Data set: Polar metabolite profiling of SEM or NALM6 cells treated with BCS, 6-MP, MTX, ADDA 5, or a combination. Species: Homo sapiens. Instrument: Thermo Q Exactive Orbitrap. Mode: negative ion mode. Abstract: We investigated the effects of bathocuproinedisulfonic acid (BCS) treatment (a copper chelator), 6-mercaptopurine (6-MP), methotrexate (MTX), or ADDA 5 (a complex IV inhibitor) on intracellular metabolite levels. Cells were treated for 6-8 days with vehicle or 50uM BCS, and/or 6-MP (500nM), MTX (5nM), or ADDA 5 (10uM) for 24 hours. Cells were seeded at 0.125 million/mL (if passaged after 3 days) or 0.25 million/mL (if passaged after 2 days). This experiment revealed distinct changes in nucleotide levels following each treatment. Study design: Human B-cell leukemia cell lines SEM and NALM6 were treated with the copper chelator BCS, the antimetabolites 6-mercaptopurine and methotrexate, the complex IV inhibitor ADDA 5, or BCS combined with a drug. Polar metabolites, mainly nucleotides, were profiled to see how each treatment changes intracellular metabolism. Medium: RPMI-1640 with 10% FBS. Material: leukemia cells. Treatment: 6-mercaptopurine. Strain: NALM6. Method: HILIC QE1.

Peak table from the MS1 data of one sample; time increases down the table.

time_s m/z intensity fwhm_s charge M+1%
608 94.981 4.0e6 7 - -
608 208.018 2.9e6 7 1 20
608 137.034 2.3e6 8 - -
608 96.970 1.5e6 7 - -
608 103.004 9.5e5 7 - -
608 88.004 8.5e5 7 - -
608 72.993 8.5e5 7 - -
608 174.017 7.6e5 7 - -
608 80.965 7.1e5 7 - -
608 86.025 4.1e5 7 - -
608 71.014 3.9e5 7 - -
613 393.012 5.2e6 3 1 12
613 565.048 5.0e6 4 1 20
613 426.955 3.3e6 4 1 18
613 306.986 2.6e6 3 1 17
613 456.994 2.5e6 4 1 15
613 351.038 2.3e6 5 1 13
613 415.037 2.2e6 5 1 16
613 578.960 2.1e6 3 - -
613 426.022 1.8e6 6 1 12
613 257.982 1.7e6 3 - -
613 365.084 1.7e6 3 - -
613 228.997 1.6e6 4 - -
613 407.028 1.5e6 3 - -
613 307.048 1.4e6 4 1 15
613 392.016 1.3e6 5 - -
613 279.053 1.2e6 4 - -
613 302.052 1.1e6 5 1 22
613 263.476 1.0e6 4 2 25
613 335.017 1.0e6 4 - -
613 332.063 9.7e5 4 - -
613 458.040 7.9e5 5 1 26
613 282.021 7.8e5 7 2 19
613 338.074 6.2e5 4 - -
613 227.961 6.0e5 4 - -
613 527.957 5.8e5 5 1 23
613 350.042 5.4e5 5 - -
613 378.037 4.7e5 4 - -
613 239.003 4.6e5 5 - -
613 402.996 4.1e5 6 1 9
613 602.988 4.1e5 5 - -
613 382.966 3.7e5 5 - -
616 174.017 7.9e5 8 - -
624 75.009 5.8e6 11 1 2
624 357.970 5.7e6 5 1 11
624 368.009 5.0e6 4 1 14
624 393.013 3.2e6 4 - -
624 306.986 3.0e6 5 1 14
624 106.996 2.9e6 23 - -
624 208.018 2.1e6 13 1 24
624 351.038 1.6e6 5 - -
624 80.965 1.5e6 13 - -
624 135.035 1.5e6 8 - -
624 426.955 1.4e6 3 - -
624 228.997 1.2e6 7 - -
624 335.074 1.1e6 5 1 7
624 302.052 1.1e6 4 1 16
624 335.017 1.1e6 5 - -
624 379.033 1.1e6 5 - -
624 135.025 9.9e5 15 - -
624 155.993 9.7e5 23 - -
624 166.015 9.6e5 13 - -
624 135.034 8.7e5 13 - -
624 307.048 8.5e5 8 - -
624 279.053 8.3e5 5 1 9
624 392.017 7.5e5 4 - -
624 156.030 7.4e5 13 - -
624 192.964 5.8e5 8 - -
624 100.041 5.8e5 29 - -
624 205.036 5.5e5 13 - -
624 112.988 5.2e5 15 - -
624 185.009 5.1e5 13 - -
624 144.030 5.0e5 31 - -
624 263.476 4.9e5 3 - -
624 83.014 4.8e5 13 - -
624 382.966 4.7e5 4 - -
624 71.014 4.4e5 29 - -
624 332.063 4.2e5 5 - -
624 95.980 4.2e5 11 - -
624 309.047 4.2e5 4 - -
624 135.039 4.1e5 7 - -
624 78.959 4.1e5 13 - -
624 280.029 3.8e5 4 - -
624 293.176 3.7e5 5 - -
626 101.024 2.2e6 26 - -
626 129.031 9.9e5 28 - -
626 173.009 7.8e5 29 - -
626 132.030 4.4e5 20 - -
629 98.025 5.1e5 29 - -
631 110.025 1.8e6 21 - -
631 257.982 1.6e6 4 - -
631 407.028 1.4e6 4 - -
631 88.004 1.3e6 28 - -
631 201.052 1.3e6 11 - -
631 366.970 1.0e6 3 - -
631 135.026 7.1e5 8 - -
631 255.233 7.0e5 13 1 20
631 261.949 6.8e5 14 - -
631 341.073 6.2e5 3 1 11
631 177.031 5.6e5 25 - -
631 85.004 5.4e5 29 - -
631 421.043 5.4e5 18 - -
631 364.991 5.2e5 3 1 20
631 86.025 5.0e5 29 - -
631 83.025 4.5e5 29 - -
631 406.032 4.3e5 3 - -
631 279.053 4.3e5 4 - -
631 110.991 4.1e5 28 - -
631 350.976 4.1e5 10 - -
631 168.984 4.0e5 28 - -
631 130.023 4.0e5 13 - -
631 200.998 3.8e5 31 - -
631 549.970 3.8e5 4 1 26
631 259.985 3.7e5 3 - -
634 73.017 1.6e6 7 - -
634 174.017 1.6e6 7 - -
634 103.004 1.3e6 13 - -
634 76.988 1.0e6 7 - -
634 170.010 5.6e5 44 - -
634 144.006 5.0e5 11 - -
634 180.028 4.7e5 7 - -
634 168.013 4.1e5 28 - -
634 100.017 3.9e5 7 - -
634 245.972 3.8e5 4 - -
635 172.958 4.5e5 28 - -
637 136.033 3.3e6 16 - -
637 334.011 3.0e6 7 - -
637 127.999 2.5e6 23 1 5
637 206.031 1.5e6 15 1 7
637 246.991 1.5e6 7 1 7
637 184.986 9.1e5 20 - -
637 149.009 8.7e5 13 - -
637 134.046 8.7e5 8 - -
637 263.022 7.7e5 7 - -
637 334.023 6.8e5 7 - -
637 235.046 4.3e5 12 - -
640 404.028 2.0e6 14 1 11
640 422.039 1.6e6 14 - -
640 316.012 4.3e5 11 - -
642 72.993 8.5e5 15 - -
645 403.032 4.8e5 14 - -
645 145.014 6.1e6 29 - -
645 188.020 2.1e6 10 1 7
645 99.009 1.9e6 29 - -
645 96.970 1.8e6 15 - -
645 80.965 1.5e6 15 - -
645 191.020 1.5e6 15 - -
645 161.009 8.4e5 8 - -
645 155.000 7.7e5 7 1 13
645 95.980 7.5e5 7 - -
645 85.030 6.7e5 15 - -
645 76.970 5.9e5 13 - -
645 116.983 5.2e5 8 - -
645 74.025 5.2e5 29 - -
645 204.999 5.2e5 8 - -
645 415.037 5.1e5 3 - -
645 134.047 4.8e5 8 - -
645 185.009 4.8e5 13 - -
645 201.004 4.2e5 7 - -
645 237.025 3.9e5 6 - -
645 96.978 3.7e5 7 - -
647 337.022 7.7e5 9 1 10
648 425.039 4.4e6 10 1 15
648 424.043 1.0e6 11 - -
651 406.044 7.2e5 15 - -
652 427.054 4.6e6 10 1 11
652 426.058 9.6e5 7 - -
657 578.960 4.1e6 4 1 23
657 362.085 2.6e6 3 1 13
657 263.022 2.6e6 4 1 6
657 304.000 2.3e6 4 - -
657 233.011 2.1e6 4 1 6
657 322.972 2.0e6 3 1 7
657 245.011 1.6e6 4 1 10
657 517.998 1.4e6 5 1 28
657 289.001 1.1e6 4 1 11
657 257.982 1.1e6 3 - -
657 313.005 9.9e5 3 1 11
657 226.932 9.9e5 4 - -
657 221.939 9.5e5 4 - -
657 299.917 9.2e5 4 1 27
657 546.988 8.6e5 4 1 26
657 424.055 8.1e5 3 - -
657 235.027 8.0e5 3 - -
657 336.058 7.7e5 3 1 10
657 242.031 7.6e5 4 - -
657 300.914 7.5e5 4 - -
657 340.982 7.2e5 4 1 12
657 278.016 7.2e5 4 - -
657 296.026 6.8e5 4 - -
657 262.026 5.9e5 4 - -
657 383.017 5.7e5 11 1 23
657 234.903 5.6e5 3 - -
657 324.899 5.4e5 3 - -
657 200.966 5.4e5 8 - -
657 273.006 5.4e5 4 - -
657 286.002 5.2e5 4 - -
657 232.015 5.1e5 4 - -
657 418.960 5.1e5 4 1 3
657 288.976 4.9e5 4 - -
657 363.069 4.8e5 4 - -
657 244.015 4.6e5 4 - -
657 409.044 4.6e5 4 - -
657 267.036 4.5e5 13 - -
657 381.982 4.4e5 4 - -
657 376.895 4.3e5 4 - -
657 338.967 4.2e5 4 - -
657 261.006 4.1e5 4 - -
657 382.966 3.7e5 4 - -
658 245.972 4.1e5 3 - -
660 298.917 4.4e6 5 - -
660 304.996 2.6e6 4 - -
660 306.016 2.6e6 5 - -
660 362.085 2.0e6 3 - -
660 427.054 1.9e6 4 - -
660 306.986 1.9e6 4 - -
660 202.942 1.4e6 10 - -
660 425.039 1.4e6 4 - -
660 257.982 1.2e6 3 - -
660 322.972 1.1e6 4 - -
660 366.971 7.9e5 3 - -
660 505.989 7.2e5 3 - -
660 255.233 7.2e5 3 - -
660 424.055 6.5e5 3 1 13
660 336.058 6.2e5 3 - -
660 235.027 5.9e5 4 - -
660 313.004 5.7e5 4 - -
660 103.920 4.7e5 7 - -
660 232.903 4.6e5 7 - -
660 137.036 4.3e5 10 - -
660 160.918 4.1e5 15 - -
660 234.903 3.8e5 4 - -
660 283.265 3.8e5 4 - -
665 306.016 4.1e6 4 - -
665 304.996 2.8e6 4 - -
665 306.986 2.8e6 3 - -
665 362.085 1.5e6 3 - -
665 427.054 1.5e6 3 - -
665 289.001 1.3e6 9 1 10
665 425.039 1.2e6 3 - -
665 257.982 1.1e6 4 1 24
665 335.063 9.3e5 5 - -
665 304.012 9.2e5 5 - -
665 313.005 8.6e5 4 - -
665 406.044 7.0e5 4 1 14
665 320.992 6.8e5 4 - -
665 424.055 6.4e5 3 - -
665 588.076 5.8e5 4 1 16
665 286.002 5.8e5 5 1 11
665 305.063 5.8e5 4 - -
665 273.006 4.9e5 9 - -
665 364.991 4.0e5 4 - -
665 235.027 3.8e5 4 - -
667 278.016 9.9e5 7 1 8
667 221.939 8.1e5 5 - -
667 222.937 7.4e5 5 - -
667 200.965 6.3e5 13 - -
670 298.917 5.0e6 3 - -
670 235.010 2.0e6 5 - -
670 306.016 1.9e6 3 - -
670 304.996 1.2e6 3 - -
670 578.960 1.0e6 3 - -
672 110.970 9.5e5 15 - -
673 115.004 1.4e6 8 - -
673 103.004 8.4e5 8 - -
673 85.004 5.1e5 8 - -
675 182.010 3.2e6 11 1 9
675 213.982 2.3e6 11 1 8
675 136.040 1.1e6 11 - -
675 75.009 1.0e6 10 - -
675 126.020 8.0e5 11 - -
675 109.041 7.3e5 11 - -
675 134.047 6.6e5 10 - -
675 129.039 4.1e5 11 - -
675 142.999 4.1e5 21 - -
676 129.019 5.3e6 16 1 6
676 106.996 4.2e6 7 1 6
676 145.014 4.1e6 16 - -
676 235.010 3.1e6 3 1 8
676 306.986 3.1e6 3 1 13
676 138.020 2.9e6 11 - -
676 123.999 2.6e6 11 1 6
676 96.960 2.3e6 7 - -
676 111.009 1.9e6 15 - -
676 257.982 1.6e6 3 - -
676 425.039 1.5e6 3 1 12
676 186.005 1.4e6 7 - -
676 110.025 1.4e6 16 - -
676 304.996 1.4e6 3 1 8
676 155.000 1.3e6 7 - -
676 335.017 1.2e6 3 - -
676 169.014 1.1e6 15 - -
676 423.023 1.1e6 4 1 13
676 155.993 1.1e6 7 - -
676 289.001 1.1e6 3 - -
676 335.063 1.0e6 3 1 9
676 362.085 9.7e5 3 - -
676 142.015 9.5e5 7 - -
676 122.025 9.5e5 11 - -
676 313.005 8.9e5 3 - -
676 366.971 8.0e5 7 1 14
676 255.233 7.4e5 7 1 18
676 233.011 6.9e5 3 - -
676 170.010 6.8e5 15 - -
676 427.054 6.8e5 3 - -
676 304.012 6.6e5 3 1 13
676 231.015 6.3e5 3 - -
676 347.967 6.2e5 3 1 14
676 152.989 6.2e5 11 - -
676 424.055 6.1e5 4 1 6
676 364.991 5.6e5 3 - -
676 278.016 5.6e5 4 - -
676 88.991 5.5e5 5 - -
676 263.022 5.3e5 3 - -
676 288.950 5.2e5 3 - -
676 161.009 5.1e5 10 - -
676 409.044 4.8e5 3 - -
676 185.987 4.4e5 11 - -
676 382.966 4.3e5 3 1 24
676 170.994 4.3e5 7 - -
676 293.176 4.1e5 3 - -
676 248.974 3.9e5 3 - -
676 185.009 3.8e5 5 - -
676 259.985 3.7e5 4 - -
676 140.035 3.7e5 11 - -
681 425.039 1.4e6 3 1 10
681 220.940 1.4e6 5 - -
681 423.023 1.3e6 3 1 13
681 257.982 8.8e5 8 1 14
681 304.996 6.7e5 3 - -
681 335.007 4.3e5 4 - -
681 427.054 4.1e5 5 1 19
681 424.055 3.8e5 5 - -
683 128.035 5.5e6 10 - -
683 123.009 3.2e6 8 1 6
683 127.004 2.3e6 8 1 6
683 402.996 2.1e6 7 1 10
683 306.986 2.0e6 5 1 13
683 124.017 1.8e6 8 1 7
683 125.024 1.7e6 8 1 4
683 362.085 1.1e6 8 1 9
683 335.017 8.7e5 4 - -
683 235.010 7.9e5 7 - -
683 366.971 6.5e5 5 - -
683 255.233 5.7e5 5 - -
683 505.989 5.2e5 5 - -
683 172.958 4.7e5 8 - -
683 200.998 3.9e5 20 - -
684 251.962 3.9e5 7 2 31
685 216.015 5.9e6 7 1 9
685 147.030 3.4e6 8 - -
685 133.014 2.0e6 8 - -
685 101.025 1.7e6 8 - -
685 207.015 1.4e6 8 1 6
685 99.009 1.3e6 8 - -
685 80.965 1.3e6 7 - -
685 116.983 1.2e6 7 - -
685 87.009 1.1e6 8 - -
685 88.004 1.1e6 8 - -
685 117.019 9.5e5 8 - -
685 96.970 9.2e5 8 - -
685 89.025 8.9e5 8 - -
685 166.015 7.4e5 8 1 11
685 129.031 7.2e5 8 - -
685 78.959 6.3e5 7 - -
685 76.970 5.5e5 7 - -
685 95.980 4.3e5 7 - -
685 83.014 4.2e5 7 - -
685 74.025 4.0e5 8 - -
685 177.004 4.0e5 7 - -
685 98.025 3.7e5 8 - -
690 402.996 1.3e6 8 - -
693 207.015 5.6e6 7 - -
693 129.019 5.2e6 5 1 6
693 147.030 4.6e6 7 1 5
693 216.015 4.5e6 7 - -
693 111.009 3.1e6 7 1 6
693 163.025 2.9e6 7 - -
693 101.024 2.9e6 7 - -
693 116.983 2.1e6 7 - -
693 173.009 2.0e6 7 - -
693 99.009 1.7e6 7 - -
693 209.030 1.4e6 7 - -
693 133.014 1.4e6 7 - -
693 80.965 1.4e6 7 - -
693 87.009 1.3e6 7 - -
693 75.009 1.3e6 7 - -
693 89.024 1.3e6 7 - -
693 117.019 1.1e6 7 - -
693 96.970 1.1e6 7 - -
693 129.031 8.9e5 8 - -
693 166.015 8.6e5 7 - -
693 204.999 8.5e5 7 - -
693 85.030 8.4e5 7 - -
693 118.999 7.9e5 7 - -
693 186.004 6.8e5 7 - -
693 96.960 5.3e5 7 - -
693 161.009 5.1e5 7 - -
693 110.991 5.0e5 7 - -
693 85.004 4.8e5 10 - -
